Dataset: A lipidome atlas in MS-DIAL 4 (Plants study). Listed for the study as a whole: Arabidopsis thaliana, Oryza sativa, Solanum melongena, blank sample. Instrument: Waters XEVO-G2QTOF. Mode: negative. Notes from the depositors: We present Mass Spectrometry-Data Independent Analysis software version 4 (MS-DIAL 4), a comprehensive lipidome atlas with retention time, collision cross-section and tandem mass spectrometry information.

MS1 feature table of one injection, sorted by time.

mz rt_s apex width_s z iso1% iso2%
1005.7731 399 3.6e2 2 - - -
694.4523 399 3.4e2 4 - - -
1051.7435 399 3.4e2 3 - - -
691.4332 399 3.0e2 6 - - -
792.6508 399 2.6e2 2 - - -
124.0527 400 4.4e2 4 - - -
195.8147 400 4.4e2 2 - - -
1058.7833 400 3.6e2 6 - - -
257.8193 400 3.0e2 2 - - -
672.4670 400 5.3e2 4 - - -
613.5220 400 3.6e2 2 - - -
1077.7644 400 3.1e2 2 - - -
122.0350 400 2.8e2 3 - - -
1445.9452 400 3.8e2 4 1 80 -
144.9211 400 3.6e2 4 - - -
938.5254 400 3.1e2 2 - - -
466.4695 400 3.6e2 2 - - -
1175.7391 400 2.9e2 1 - - -
670.4495 400 2.4e2 1 - - -
1061.7770 401 5.9e2 1 - - -
1076.7488 401 4.4e2 4 - - -
137.0317 401 5.4e2 2 - - -
1050.7531 401 3.9e2 3 - - -
187.9446 401 3.2e2 2 - - -
257.8224 401 2.9e2 6 - - -
982.7508 401 2.5e2 5 - - -
485.2851 401 4.8e2 5 - - -
159.9787 402 5.5e2 2 - - -
877.6789 402 3.9e2 1 - - -
1006.7731 402 2.5e2 2 - - -
981.7561 402 6.8e2 2 - - -
673.4743 402 4.5e2 2 - - -
102.9319 402 3.3e2 3 - - -
148.0495 402 2.8e2 3 - - -
878.6710 403 6.0e2 2 - - -
226.9005 403 3.4e2 3 - - -
1446.9530 403 2.7e2 2 - - -
245.9424 403 2.5e2 1 - - -
101.9343 403 5.5e2 4 - - -
877.6641 403 4.3e2 2 - - -
